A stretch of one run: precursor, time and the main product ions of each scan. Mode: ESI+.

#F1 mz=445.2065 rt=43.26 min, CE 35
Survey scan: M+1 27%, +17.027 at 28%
> 60 %: 427.2125
25–60 %: 265.1044; 283.1318; 313.2657
5–25 %: 364.3078; 197.0927; 404.2391; 401.3286; 315.2194; 367.3311; 413.1751; 402.2954; 319.3226; 179.2072; 355.2018; 263.2693; 347.1094; 386.0956

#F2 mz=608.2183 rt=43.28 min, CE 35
> 60 %: 591.3401
5–25 %: 393.0036; 205.0031; 590.7043; 247.1851; 289.1924; 429.0518; 374.9830
≤ 5 %: 428.3083; 411.0436; 181.1411; 503.3208; 353.1749; 397.0627; 589.4272; 547.2322; 445.9076; 271.1651

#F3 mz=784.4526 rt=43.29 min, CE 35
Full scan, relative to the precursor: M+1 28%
> 60 %: 605.1706
≤ 5 %: 353.1149; 517.2250; 309.0851; 397.0493; 561.1295; 651.9427; 410.9092; 265.1083; 485.1848; 498.9459; 441.2096; 766.5030; 366.9617

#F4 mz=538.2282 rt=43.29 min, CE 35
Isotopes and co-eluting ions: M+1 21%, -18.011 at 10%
> 60 %: 502.8893
25–60 %: 341.1188; 311.1127
5–25 %: 358.8722; 323.1443; 502.0866; 520.3585
≤ 5 %: 329.0977; 340.1651; 494.2574; 279.1613; 193.1532; 472.7053; 160.9881; 175.1127; 290.0510; 217.0346; 477.4239

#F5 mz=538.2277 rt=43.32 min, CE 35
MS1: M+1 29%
> 60 %: 502.8240
5–25 %: 341.0328; 323.1463; 311.1631; 358.9142
≤ 5 %: 520.1507; 340.4206; 329.0181; 193.0249; 472.9208; 520.9835; 160.9486; 175.1019; 494.3389

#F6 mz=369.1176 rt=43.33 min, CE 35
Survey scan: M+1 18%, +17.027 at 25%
> 60 %: 193.0785; 214.9945
25–60 %: 234.9583; 351.0810; 333.0126
5–25 %: 155.0834; 323.1956; 136.9319; 277.1029; 305.1599; 197.1473; 207.1020
≤ 5 %: 209.1189; 360.7931; 159.0453; 153.0152; 327.1317; 350.2054

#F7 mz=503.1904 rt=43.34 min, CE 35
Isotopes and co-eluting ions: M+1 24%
> 60 %: 324.1456
25–60 %: 312.1717; 323.1842
5–25 %: 342.1407; 486.0443; 311.1176; 161.0168; 341.0815; 175.0473
≤ 5 %: 292.0840; 487.3780; 162.0061; 291.0078; 296.2622; 178.9930; 217.0506; 423.1571; 176.0939

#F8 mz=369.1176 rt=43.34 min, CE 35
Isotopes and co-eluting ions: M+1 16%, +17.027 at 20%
> 60 %: 192.9955; 215.0638
25–60 %: 235.0110; 350.9063
5–25 %: 333.0262; 233.1343; 276.9773; 323.2725; 186.9798; 154.9578; 196.8968; 152.9665; 137.0239; 140.9055; 341.2071
≤ 5 %: 158.9999; 315.0199; 325.1693

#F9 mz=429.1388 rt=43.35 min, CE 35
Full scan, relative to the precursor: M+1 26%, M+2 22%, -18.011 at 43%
> 60 %: 411.2657; 304.9155; 385.0107
25–60 %: 410.1562; 397.3337; 401.2790; 414.1557; 356.9417; 369.3664; 392.8657
5–25 %: 200.9876; 366.4086; 251.3013; 264.1143; 354.1538; 420.3417; 301.1913; 249.1409

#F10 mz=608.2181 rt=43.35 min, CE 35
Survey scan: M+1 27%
> 60 %: 271.0118
5–25 %: 592.3206; 591.2525; 433.1053; 476.9934
≤ 5 %: 205.1562; 456.9590; 315.1414; 565.3229; 290.3143; 271.8397; 479.0386; 429.9045; 546.9803; 394.3034; 293.2253; 441.4648; 203.0160

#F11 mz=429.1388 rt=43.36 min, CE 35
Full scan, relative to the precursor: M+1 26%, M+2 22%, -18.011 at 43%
> 60 %: 412.3012
25–60 %: 411.0843; 249.0742; 286.1008; 384.2204
5–25 %: 370.2532; 371.9495; 386.2251; 376.6679; 213.0629; 399.0616; 415.1595; 314.1348; 342.1829; 305.0970; 402.1017; 327.6710; 395.2403

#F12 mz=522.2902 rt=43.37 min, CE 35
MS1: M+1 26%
> 60 %: 478.0964; 468.8754
25–60 %: 504.3452
5–25 %: 175.0654; 193.0821; 274.1125; 505.3937; 457.0363; 486.1828; 441.4241; 465.2004; 479.3356; 503.6992; 432.7869; 315.3016; 390.2486; 429.3317; 359.4031

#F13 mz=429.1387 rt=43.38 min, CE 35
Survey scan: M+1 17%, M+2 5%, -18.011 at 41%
> 60 %: 411.1124; 305.0774; 369.2718
25–60 %: 410.1466; 385.3422; 392.1212
5–25 %: 295.9932; 382.9759; 402.1592; 343.3560; 339.2400; 223.2346; 415.0216; 288.0225; 323.1176; 414.2415; 279.1198; 399.1624

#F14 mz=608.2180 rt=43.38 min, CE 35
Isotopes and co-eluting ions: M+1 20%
> 60 %: 271.0312
5–25 %: 433.1770; 591.3738; 592.3152; 394.0981
≤ 5 %: 428.8911; 447.1381; 477.0352; 204.8901; 554.9496; 573.2742; 599.8168; 429.7606; 248.1232; 205.9886; 454.4153; 566.8209; 375.7571

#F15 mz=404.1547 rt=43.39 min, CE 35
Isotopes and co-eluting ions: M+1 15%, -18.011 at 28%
> 60 %: 386.2897
25–60 %: 369.1572; 360.1035; 216.9497
5–25 %: 313.2280; 242.1452; 376.8012; 384.7201; 197.9902; 282.1651; 387.2343; 376.1895; 326.1798; 362.4069; 179.2183; 208.7800; 192.1400; 344.2543

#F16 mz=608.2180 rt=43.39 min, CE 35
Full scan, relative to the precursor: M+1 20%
> 60 %: 272.1389; 271.0573; 496.9797
25–60 %: 592.2223; 593.5845
5–25 %: 434.2256; 424.4373; 289.0973; 430.4971; 538.9991; 234.9549; 481.0571; 406.8793; 464.4792; 291.3008; 425.2043; 485.8257; 523.5680

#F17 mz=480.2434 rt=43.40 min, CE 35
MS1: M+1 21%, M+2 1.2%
> 60 %: 462.2311
25–60 %: 463.1648; 318.2092
5–25 %: 359.0585; 444.4488; 197.1901; 316.9465; 267.9671; 471.6691; 426.7349; 450.0356; 189.1483; 423.0522; 457.3181; 326.3556; 450.8299; 448.2304; 396.9976

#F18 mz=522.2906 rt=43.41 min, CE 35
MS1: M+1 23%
> 60 %: 469.2183; 478.1679
25–60 %: 468.5717
5–25 %: 504.2698; 486.7676; 175.2098; 389.8417; 455.8362; 506.3276; 325.2057
≤ 5 %: 494.3728; 444.1143; 193.0601; 274.2323; 441.6920; 466.8089; 427.1974; 360.0863

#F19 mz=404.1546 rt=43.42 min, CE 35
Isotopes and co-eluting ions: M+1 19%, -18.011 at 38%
> 60 %: 369.1979; 386.3117
25–60 %: 372.1625; 342.2600
5–25 %: 211.1448; 289.3292; 233.0549; 388.3181; 367.8106; 345.1668; 376.8110; 359.2660; 375.3210; 306.9280; 184.0136; 193.0306; 153.1148; 373.9079

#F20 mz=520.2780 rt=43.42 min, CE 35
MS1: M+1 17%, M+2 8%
> 60 %: 466.9039
5–25 %: 484.7827
≤ 5 %: 424.8828; 248.9716; 191.0059; 503.2021; 439.1574; 502.1434; 337.0154; 293.0219; 235.1064; 335.0870; 205.0040; 381.1152; 483.7897; 378.8121

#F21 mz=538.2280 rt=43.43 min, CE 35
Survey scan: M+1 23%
> 60 %: 504.0145
25–60 %: 342.0916
5–25 %: 312.2008; 324.2469; 503.2053; 311.3059; 341.0303; 323.2413; 521.1736; 359.9376; 481.3145
≤ 5 %: 448.7404; 466.8284; 359.2399; 522.0937; 376.8935; 475.0809; 474.0906

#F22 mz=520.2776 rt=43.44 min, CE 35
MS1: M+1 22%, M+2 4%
> 60 %: 466.9221
5–25 %: 484.8197
≤ 5 %: 425.0887; 249.0146; 439.0324; 191.0434; 293.1057; 337.0975; 335.1017; 235.0034; 279.0203; 502.2319; 381.0347

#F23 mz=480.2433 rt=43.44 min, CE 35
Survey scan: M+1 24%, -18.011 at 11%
> 60 %: 462.1411
25–60 %: 463.3553; 318.1900
5–25 %: 418.3334; 317.3127; 365.3477; 420.0164; 299.3143; 363.0603; 448.8882; 306.8210; 325.3370; 292.2593; 450.4388; 451.3607; 426.4950; 393.2952
≤ 5 %: 357.2386

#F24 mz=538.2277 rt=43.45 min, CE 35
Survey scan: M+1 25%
> 60 %: 503.9612
25–60 %: 342.1498; 360.0342
5–25 %: 324.2200; 312.1696; 503.1470; 341.0361; 521.2068; 311.1396; 323.2010; 359.2147
≤ 5 %: 377.3245; 474.1918; 330.2850; 194.1499; 522.2102; 530.3212; 329.2278

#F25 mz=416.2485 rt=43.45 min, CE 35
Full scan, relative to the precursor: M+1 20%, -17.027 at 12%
> 60 %: 399.1104
5–25 %: 352.9677; 278.9985
≤ 5 %: 235.0088; 147.0948; 190.9391; 323.0629; 167.9556

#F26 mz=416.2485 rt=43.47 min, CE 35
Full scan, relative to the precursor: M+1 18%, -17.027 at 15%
> 60 %: 399.1164
5–25 %: 352.9833; 234.9340
≤ 5 %: 279.0470; 190.9581; 146.9949; 323.2002; 297.1122

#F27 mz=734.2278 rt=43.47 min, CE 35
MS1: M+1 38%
> 60 %: 602.2177
25–60 %: 332.0959
5–25 %: 314.1215; 464.1583; 410.2104; 296.1577; 271.1300; 428.3225
≤ 5 %: 584.2842; 446.1907; 688.1478; 268.2221; 457.1385; 715.5107; 316.3041

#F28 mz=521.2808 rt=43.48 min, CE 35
> 60 %: 468.0517
25–60 %: 467.3510
5–25 %: 485.6568; 426.0981
≤ 5 %: 477.2916; 440.2026; 503.2612; 249.9619; 191.0778; 294.1749; 425.2892; 249.0673; 484.2389; 336.0179; 293.0462; 338.0839; 191.9266; 380.0129

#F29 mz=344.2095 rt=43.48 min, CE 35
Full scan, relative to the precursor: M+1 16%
> 60 %: 326.2916; 330.2499
25–60 %: 329.2462; 253.7317; 315.6821; 335.0003; 223.0625; 296.3665
5–25 %: 325.2820; 302.0807; 300.2163; 273.2360; 327.3109; 205.9347; 284.9390; 311.8434; 306.2701; 288.0339

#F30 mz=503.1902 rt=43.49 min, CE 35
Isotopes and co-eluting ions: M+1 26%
> 60 %: 325.1911
25–60 %: 324.0785; 461.1877; 323.1038; 313.1685
5–25 %: 487.1285; 311.1760; 343.2721; 312.0929; 160.9859; 341.8250; 349.1428; 340.8999; 495.9638; 342.6611
≤ 5 %: 163.0961; 469.3742; 484.3353

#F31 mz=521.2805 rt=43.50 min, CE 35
> 60 %: 467.9351
5–25 %: 485.8497
≤ 5 %: 477.1741; 426.0955; 440.0339; 248.7916; 338.1443; 250.0684; 484.8486; 503.2457; 381.9578; 206.1133; 423.9263

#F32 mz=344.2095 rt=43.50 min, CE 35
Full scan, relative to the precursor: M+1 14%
> 60 %: 329.0846; 327.0346; 313.1758; 312.0532; 315.7156; 326.1166; 272.1222; 186.1389; 325.2077; 317.2405
25–60 %: 298.1130; 273.1313; 330.3318; 174.9265; 264.3316; 323.8670; 270.9500; 244.0364

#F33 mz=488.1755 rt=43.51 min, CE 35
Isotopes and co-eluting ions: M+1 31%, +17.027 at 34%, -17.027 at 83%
> 60 %: 307.0235; 470.9119; 470.3015
25–60 %: 288.9716; 325.9838; 163.0010
5–25 %: 444.2578; 453.0619; 335.0934
≤ 5 %: 423.9837; 349.1382; 244.1667; 336.2094; 281.1151; 270.9693; 442.0817; 354.0374; 205.0903

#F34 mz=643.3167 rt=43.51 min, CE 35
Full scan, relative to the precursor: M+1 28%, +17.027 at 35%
> 60 %: 481.1670; 625.1981; 599.2285
25–60 %: 437.2313
5–25 %: 395.2194; 562.1190; 581.3456; 611.2557; 553.1712; 342.9510; 504.7809; 445.0250; 585.5032; 600.3492; 463.3026; 557.2845; 615.4477; 325.1961

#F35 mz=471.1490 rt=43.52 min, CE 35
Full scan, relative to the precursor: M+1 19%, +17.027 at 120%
> 60 %: 427.2879
25–60 %: 453.1696; 309.2654; 461.6735
5–25 %: 425.3329; 291.2136; 289.2130; 439.1424; 426.3412; 435.2742; 316.3913; 290.1121; 287.1607; 223.0741; 428.5248; 440.0986; 457.2621; 325.1952

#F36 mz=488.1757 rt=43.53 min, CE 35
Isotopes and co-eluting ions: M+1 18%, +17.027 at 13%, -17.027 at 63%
> 60 %: 306.9924; 470.4589
25–60 %: 288.8567
5–25 %: 163.0117; 326.1322; 444.3116; 397.7014
≤ 5 %: 452.2208; 271.0650; 399.9301; 442.4494; 425.0246; 144.8848; 374.3175; 406.8936; 305.7791; 318.9858; 386.3831

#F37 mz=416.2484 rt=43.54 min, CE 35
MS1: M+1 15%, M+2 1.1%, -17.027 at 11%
> 60 %: 400.1753
5–25 %: 399.3123; 354.0118; 353.0121
≤ 5 %: 147.0246; 234.9293; 190.8444; 236.0276; 373.2561; 280.0851; 191.9656; 279.2362; 323.2993; 298.2183; 324.1549; 148.0208

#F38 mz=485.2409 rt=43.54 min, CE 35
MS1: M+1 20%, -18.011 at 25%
> 60 %: 467.2339
25–60 %: 323.1475; 441.1759; 333.2428
5–25 %: 335.1289; 289.1708; 353.1919; 468.1409; 427.3061; 391.1731; 345.0540; 449.4874; 411.1513
≤ 5 %: 399.4054; 439.4359; 354.4117; 476.0855; 291.3198

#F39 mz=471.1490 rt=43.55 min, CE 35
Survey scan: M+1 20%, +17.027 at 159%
> 60 %: 427.3477
25–60 %: 453.3360; 426.6942; 424.3600
5–25 %: 452.2992; 309.1516; 425.4696; 231.1717; 413.3994; 232.7876; 317.3427; 319.0975; 315.2465; 409.4175; 303.0764; 276.9988; 441.2770; 456.2492

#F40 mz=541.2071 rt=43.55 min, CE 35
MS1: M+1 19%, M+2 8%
> 60 %: 523.2459
≤ 5 %: 483.3076; 219.0211

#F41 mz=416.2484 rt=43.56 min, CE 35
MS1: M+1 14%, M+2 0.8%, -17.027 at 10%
> 60 %: 400.1799
25–60 %: 399.1058
5–25 %: 353.9439
≤ 5 %: 352.9015; 236.0990; 280.0671; 191.1511; 235.0118; 279.0105; 147.0179; 148.0804; 324.1915; 192.0431; 298.2354

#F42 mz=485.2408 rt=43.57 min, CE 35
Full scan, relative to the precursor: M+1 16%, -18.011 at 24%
> 60 %: 467.2331
25–60 %: 323.1021; 441.2714
5–25 %: 332.9869; 335.1105; 291.3349; 468.4390; 353.1259; 289.0597; 191.1971; 305.1804; 456.7346; 391.2001
≤ 5 %: 317.0314; 333.9104; 336.2652; 233.0359; 398.2436

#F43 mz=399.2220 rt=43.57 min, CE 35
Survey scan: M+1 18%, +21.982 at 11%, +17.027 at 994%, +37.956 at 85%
> 60 %: 381.3698; 235.1474
25–60 %: 278.8103; 190.7937; 297.1801; 323.3867; 372.0056
5–25 %: 312.1913; 237.2016; 352.6612; 351.1749; 384.9693; 354.6817; 301.2520; 277.8485; 342.8827; 370.3131; 366.9962

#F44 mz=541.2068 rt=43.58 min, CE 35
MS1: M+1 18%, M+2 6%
> 60 %: 523.2040
≤ 5 %: 483.2923; 219.0542; 524.2573

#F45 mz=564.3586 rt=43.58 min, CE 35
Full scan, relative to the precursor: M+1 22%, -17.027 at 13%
> 60 %: 547.1635
5–25 %: 473.1387
≤ 5 %: 339.1519; 429.3142; 511.0422; 383.1860; 467.0085; 295.2689; 529.1030; 454.9273; 251.2406; 234.9492

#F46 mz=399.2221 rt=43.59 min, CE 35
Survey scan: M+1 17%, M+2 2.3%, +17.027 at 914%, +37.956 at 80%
> 60 %: 352.8990; 147.0379; 235.0842; 279.0961
25–60 %: 322.9453; 381.0778
5–25 %: 132.9170; 191.1164; 339.3852; 384.2017; 355.1836; 297.0528; 245.2294; 345.4165; 237.0095; 201.1863; 151.0025; 221.0871

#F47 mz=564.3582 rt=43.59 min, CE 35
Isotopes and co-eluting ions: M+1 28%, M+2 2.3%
> 60 %: 547.1126
5–25 %: 473.1421
≤ 5 %: 511.1110; 339.2007; 295.1680; 427.3280; 529.2615; 467.0451; 454.8868; 383.2675; 177.0756

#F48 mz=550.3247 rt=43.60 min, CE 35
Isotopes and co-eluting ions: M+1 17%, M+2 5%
> 60 %: 497.0833
5–25 %: 454.9991; 234.9516; 191.0627
≤ 5 %: 468.0240; 279.0211; 322.9910; 410.9900; 469.0424; 531.3749

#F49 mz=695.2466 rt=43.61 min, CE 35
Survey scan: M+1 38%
> 60 %: 565.2087
25–60 %: 677.3193
5–25 %: 676.3841; 519.2128; 315.0984; 261.2437; 663.2889
≤ 5 %: 650.3371; 658.5143; 561.8376; 364.1490; 544.1620; 514.6936; 526.3433; 533.2308; 547.3646; 517.1705; 322.3615

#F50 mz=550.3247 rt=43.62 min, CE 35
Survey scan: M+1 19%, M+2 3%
> 60 %: 497.0671
5–25 %: 454.9480; 234.9366
≤ 5 %: 191.0453; 322.9811; 278.9434; 467.8293; 367.0242

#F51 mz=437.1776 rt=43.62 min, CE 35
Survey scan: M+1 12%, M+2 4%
> 60 %: 379.2493
≤ 5 %: 315.2171; 419.3618; 418.3291; 400.0930

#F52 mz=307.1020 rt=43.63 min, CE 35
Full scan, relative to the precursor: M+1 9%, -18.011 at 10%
> 60 %: 290.0507; 289.0065
25–60 %: 247.0272; 279.1924; 204.9659; 126.9833; 292.1124
5–25 %: 187.0811; 275.1412; 265.1008; 262.1202; 219.0548; 242.9547; 236.1711; 293.0163; 135.1500; 263.7575; 177.1546

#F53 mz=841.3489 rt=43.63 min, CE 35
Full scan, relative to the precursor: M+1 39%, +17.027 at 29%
> 60 %: 809.2336
25–60 %: 647.3121; 679.1838; 684.1138; 652.2327
5–25 %: 626.2274; 791.2692; 670.0545; 629.2764; 522.3127
≤ 5 %: 603.3380; 464.2434; 490.1334; 643.3589; 401.2520; 611.2599; 823.2581; 805.3546

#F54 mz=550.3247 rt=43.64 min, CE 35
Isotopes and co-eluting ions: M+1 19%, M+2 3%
> 60 %: 497.0883
5–25 %: 498.1238
≤ 5 %: 454.9839; 190.9390; 235.0005; 323.0100; 278.9418; 303.1407; 411.0486

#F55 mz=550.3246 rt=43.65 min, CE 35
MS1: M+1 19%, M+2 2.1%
> 60 %: 497.0618
5–25 %: 498.0872
≤ 5 %: 455.0087; 234.9802; 190.9138; 322.9279; 278.9321; 303.1055

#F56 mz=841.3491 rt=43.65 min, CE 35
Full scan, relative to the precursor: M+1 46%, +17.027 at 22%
> 60 %: 809.1923
25–60 %: 647.3409; 684.2413; 679.3194
5–25 %: 652.2379; 626.2708; 791.3418; 670.0916; 522.2203; 629.2828; 464.2638
≤ 5 %: 678.7064; 603.2277; 490.2144; 643.2775; 401.2685; 805.1154; 611.2866

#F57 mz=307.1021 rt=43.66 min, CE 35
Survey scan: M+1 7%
> 60 %: 290.0109
25–60 %: 289.1018
5–25 %: 247.1445; 271.2246; 279.2371; 127.0576; 205.0142; 264.2488; 261.1184; 265.0407; 291.8691; 163.1317; 191.0656; 219.2603; 275.1733
≤ 5 %: 177.0027; 293.1311; 189.2192

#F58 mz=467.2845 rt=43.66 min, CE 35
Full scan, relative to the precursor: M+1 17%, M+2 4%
> 60 %: 449.3166
25–60 %: 146.9731; 191.0572
5–25 %: 439.0704; 203.0660; 248.9084; 337.0344; 235.0414; 205.0336; 305.1971; 425.1487; 293.1461; 279.0271; 304.2549; 423.2130; 286.9919; 177.1010; 383.1426

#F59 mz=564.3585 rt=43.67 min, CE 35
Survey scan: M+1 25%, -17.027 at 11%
> 60 %: 547.1880
5–25 %: 473.1890; 548.2847
≤ 5 %: 474.3299; 339.2258; 511.0469; 295.1655; 383.2391; 429.2733

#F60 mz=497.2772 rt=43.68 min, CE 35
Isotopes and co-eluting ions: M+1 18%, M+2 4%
> 60 %: 479.2749
25–60 %: 191.0081; 147.0229; 235.1557
5–25 %: 279.0112; 453.3300; 455.2471; 322.8333; 461.2454; 314.1363; 469.1233; 480.2070; 335.1229; 454.0252; 411.1039
≤ 5 %: 463.3579; 451.0303; 317.3267

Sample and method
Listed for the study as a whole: Petroselinum crispum, blank sample
Mass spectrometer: LTQ-FT (Thermo Fisher Scientific)
Run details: organism: Petroselinum crispum; cultivar: Paramount; treatment: greenhouse grown; tissue: shoot
Data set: LC-MS analysis of parsley
